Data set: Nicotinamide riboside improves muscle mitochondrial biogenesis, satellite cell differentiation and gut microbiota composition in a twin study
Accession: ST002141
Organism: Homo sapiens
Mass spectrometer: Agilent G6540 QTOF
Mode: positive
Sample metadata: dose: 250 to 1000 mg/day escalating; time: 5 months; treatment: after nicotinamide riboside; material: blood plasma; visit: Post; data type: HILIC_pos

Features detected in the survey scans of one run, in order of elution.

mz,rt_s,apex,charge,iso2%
211.084,472,4.2e2,-,-
424.362,472,1.0e3,-,-
340.348,472,4.4e2,-,-
377.324,473,5.2e2,-,-
226.181,473,4.9e2,-,-
210.159,473,4.0e2,-,-
614.479,474,5.6e2,-,-
384.402,474,7.7e2,-,-
123.085,474,7.4e2,-,-
512.415,475,7.6e2,-,-
272.230,475,4.3e2,-,-
584.479,475,3.8e2,-,-
146.080,475,4.9e2,-,-
279.159,475,4.9e2,-,-
165.111,475,4.2e2,-,-
428.333,475,4.1e2,-,-
571.458,475,3.9e2,-,-
122.053,476,1.0e3,-,-
142.939,477,1.3e3,-,-
350.933,477,7.1e2,-,-
502.832,477,7.0e2,-,-
235.093,477,5.4e2,-,-
310.915,477,4.4e2,-,-
707.490,477,3.9e2,-,-
263.088,477,2.1e3,-,-
382.881,477,1.4e3,-,-
366.909,477,1.1e3,-,-
387.837,477,9.0e2,-,-
308.915,477,7.4e2,-,-
675.674,477,6.1e2,-,-
381.878,477,5.9e2,-,-
129.102,477,5.9e2,-,-
168.124,477,5.4e2,-,-
257.933,477,4.2e2,-,-
465.924,477,3.8e2,-,-
385.351,477,3.7e2,-,-
199.128,478,8.4e2,-,-
336.324,478,6.5e2,1,-
213.196,478,4.5e2,-,-
112.040,478,5.8e2,-,-
419.317,478,4.5e2,-,-
234.948,479,8.0e2,-,-
103.050,479,4.8e2,-,-
202.996,480,5.6e2,-,-
123.055,480,4.5e2,-,-
148.111,480,3.8e2,-,-
225.130,480,6.9e2,-,-
527.433,480,4.8e2,-,-
147.076,480,3.9e2,-,-
394.164,481,1.0e3,1,-
171.149,481,4.3e2,-,-
239.082,481,4.9e2,-,-
229.197,481,4.3e2,-,-
195.185,482,7.5e2,-,-
218.976,482,7.1e2,-,-
227.175,482,6.0e2,-,-
378.322,482,5.1e2,-,-
111.056,482,5.0e2,-,-
266.222,482,4.5e2,-,-
137.071,482,4.2e2,-,-
168.122,483,6.9e2,-,-
428.335,483,4.7e2,-,-
540.446,483,7.2e2,-,-
90.935,484,6.3e2,-,-
237.233,485,8.0e2,-,-
182.985,485,1.1e3,-,-
364.340,485,5.6e2,-,-
556.443,486,6.9e2,-,-
239.147,486,4.9e2,-,-
156.114,486,4.3e2,-,-
261.960,487,5.5e2,-,-
336.321,488,7.4e2,-,-
312.325,488,5.1e2,-,-
165.113,488,5.0e2,-,-
226.159,488,4.3e2,-,-
552.791,488,4.8e2,-,-
318.877,489,1.9e3,-,-
359.902,489,1.4e3,-,-
344.875,489,1.1e3,-,-
474.834,489,6.4e2,-,-
364.958,489,5.4e2,-,-
422.834,489,4.6e2,-,-
448.834,489,1.2e3,-,-
145.984,489,6.3e2,-,-
413.266,489,4.5e2,-,-
282.906,490,1.1e3,-,-
84.960,490,1.0e3,-,-
386.863,490,9.7e2,-,-
516.821,490,4.7e2,-,-
307.911,491,5.6e2,-,-
188.918,491,5.0e2,-,-
199.131,491,5.8e2,-,-
271.916,492,7.9e2,-,-
64.016,492,1.2e3,-,-
393.292,492,5.5e2,-,-
181.170,492,4.2e2,-,-
340.350,493,4.4e2,-,-
235.000,494,1.2e3,-,-
527.434,494,7.2e2,-,-
395.356,494,5.0e2,-,-
